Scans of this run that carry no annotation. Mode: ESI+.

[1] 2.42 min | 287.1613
Peak m/z   Height [%]
---------------------
98.0600    5
106.0393   5
112.0908   6
116.0703   100
117.0740   6
169.1103   8
186.1351   10
197.1072   9
214.1257   28
269.1600   5

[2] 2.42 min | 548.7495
Peak m/z   Height [%]
---------------------
104.0529   34
159.0909   26
209.0952   19
215.1340   20
229.1536   100
230.1597   37
284.1258   18
453.2173   20
530.2349   19
546.2584   92

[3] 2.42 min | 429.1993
Peak m/z   Height [%]
---------------------
101.0664   57
142.1219   53
171.1072   65
183.1475   60
203.1021   58
205.0810   61
244.1220   100
269.1143   69
315.1740   58
340.1536   75

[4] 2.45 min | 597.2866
Peak m/z   Height [%]
---------------------
216.1151   8
229.1555   100
230.1563   22
241.0836   13
344.1837   12
345.1801   10
369.1348   14
579.2722   7
585.3295   17
597.2834   30

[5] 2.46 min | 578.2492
Peak m/z   Height [%]
---------------------
175.0935   57
203.0822   34
229.1504   22
286.1737   31
292.1311   21
332.1327   24
376.1732   26
575.2875   39
576.2974   21
578.2457   100

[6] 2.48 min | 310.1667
Peak m/z   Height [%]
---------------------
104.0533   100
105.0560   6
129.1030   6
147.1111   11
217.1339   10
226.1533   6
244.1645   63
245.1332   6
245.1657   8
310.1678   27

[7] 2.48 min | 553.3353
Peak m/z   Height [%]
---------------------
136.0791   6
183.1428   5
211.1416   9
227.0986   3
244.1303   24
245.0750   7
245.1138   100
246.1131   9
283.1478   5
553.3343   28

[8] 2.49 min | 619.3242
Peak m/z   Height [%]
---------------------
244.1323   34
244.1629   45
245.1368   17
245.1607   19
341.1818   100
342.1848   25
376.1752   18
476.0049   11
477.9945   13
619.3231   87

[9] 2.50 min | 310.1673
Peak m/z   Height [%]
---------------------
104.0517   100
106.0513   15
130.0860   10
147.1085   8
201.1062   12
209.1313   9
217.1224   13
244.1644   63
245.1288   16
245.1590   15

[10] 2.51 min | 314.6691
Peak m/z   Height [%]
---------------------
86.0978    26
132.1015   16
155.0798   30
175.0852   17
186.1237   38
203.0772   20
214.1213   39
256.1328   20
284.1228   100
285.1236   18

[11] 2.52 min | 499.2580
Peak m/z   Height [%]
---------------------
173.0961   16
217.1199   43
245.1064   16
266.1192   15
314.1708   100
315.1776   23
346.1476   23
363.1588   32
446.2291   39
474.2115   41

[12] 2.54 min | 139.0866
Peak m/z   Height [%]
---------------------
83.0609    6
109.0582   7
109.0784   13
110.0771   5
121.0778   32
122.0867   5
139.0882   100

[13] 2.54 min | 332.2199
Peak m/z   Height [%]
---------------------
132.0989   20
173.0926   38
173.1289   84
185.1675   23
199.1381   27
200.1509   20
201.1228   100
222.0933   24
244.1653   23
332.2152   49

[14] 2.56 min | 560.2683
Peak m/z   Height [%]
---------------------
169.0981   14
217.1232   15
221.1283   12
231.1090   11
244.0986   14
245.1098   53
316.1456   15
394.2013   11
403.2041   11
560.2734   100

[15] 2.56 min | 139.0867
Peak m/z   Height [%]
---------------------
109.0540   6
109.0758   7
120.9898   5
121.0768   12
121.1630   4
139.0836   100

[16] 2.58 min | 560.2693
Peak m/z   Height [%]
---------------------
185.0916   23
188.1230   23
215.1481   28
245.1121   100
246.1043   28
316.1058   24
332.1088   23
398.2101   25
496.2836   34
560.2694   45

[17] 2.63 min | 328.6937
Peak m/z   Height [%]
---------------------
104.0566   34
157.1380   34
175.0879   22
183.1518   22
185.1675   37
203.0809   40
211.1436   42
213.1571   45
244.1309   100
316.1710   35

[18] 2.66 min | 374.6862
Peak m/z   Height [%]
---------------------
102.0361   15
167.0816   29
217.1230   27
233.1001   33
243.1394   41
244.1364   46
244.1657   100
261.0880   18
340.1345   20
356.2216   14

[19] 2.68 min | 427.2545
Peak m/z   Height [%]
---------------------
148.0601   46
169.0946   25
186.1268   21
187.1068   29
195.1183   28
197.1262   20
215.1394   100
247.1312   20
272.1618   60
284.1277   27

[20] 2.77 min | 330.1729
Peak m/z   Height [%]
---------------------
102.0545   20
120.0827   9
143.1186   11
148.0601   10
171.1134   20
217.1335   24
218.1351   8
227.1043   10
245.1144   100
268.1655   32

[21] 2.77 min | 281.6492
Peak m/z   Height [%]
---------------------
86.0957    36
104.0526   36
183.1553   34
185.0668   33
185.0929   100
220.0507   28
224.0738   28
229.1535   30
246.1413   27
265.1686   28

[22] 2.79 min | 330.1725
Peak m/z   Height [%]
---------------------
143.1168   12
148.0593   13
171.1146   25
217.1250   18
217.1386   21
245.1129   100
246.1144   11
268.1656   24
269.1618   9
316.1607   9

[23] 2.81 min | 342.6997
Peak m/z   Height [%]
---------------------
132.1023   14
133.0601   15
185.1649   11
197.1349   10
213.0842   57
213.1559   13
215.1389   63
230.1137   78
243.1328   100
244.1373   10

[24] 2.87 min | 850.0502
Peak m/z   Height [%]
---------------------
245.9242   8
319.9388   8
320.9227   8
341.1528   8
451.9407   7
543.9583   6
675.9749   7
807.9970   100
809.0101   22
850.0554   39

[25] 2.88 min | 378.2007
Peak m/z   Height [%]
---------------------
132.1015   31
184.1090   20
201.1270   20
203.0677   20
212.1038   57
213.1007   22
229.1530   100
244.1326   46
309.1372   25
316.1580   27

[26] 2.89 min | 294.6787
Peak m/z   Height [%]
---------------------
86.0937    13
95.0600    16
116.0306   12
116.0703   100
123.0689   16
183.1509   26
235.1562   67
237.1693   15
263.1526   73
264.1680   16

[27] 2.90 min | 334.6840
Peak m/z   Height [%]
---------------------
86.0975    21
184.1047   11
201.1226   100
202.1281   15
212.1000   33
229.1169   51
229.1537   43
230.1278   12
309.1550   12
326.1670   11

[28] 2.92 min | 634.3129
Peak m/z   Height [%]
---------------------
214.1136   23
217.1159   37
229.1189   32
229.1509   44
263.1355   25
314.1745   100
315.1714   33
427.2504   22
617.3408   29
634.3136   34

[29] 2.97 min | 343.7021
Peak m/z   Height [%]
---------------------
116.0708   6
155.0799   3
169.1105   7
197.1074   4
214.1309   11
229.1532   100
230.1543   10
278.1540   6
311.1824   6
343.7030   4

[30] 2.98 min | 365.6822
Peak m/z   Height [%]
---------------------
104.0546   18
116.0733   16
167.0822   42
217.1376   30
229.1559   24
243.0768   34
244.1662   100
245.1623   25
335.1819   17
340.1205   23

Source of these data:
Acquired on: maXis
Sample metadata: run type: blank
Study: Staphylococcus healthy skin isolates
MassIVE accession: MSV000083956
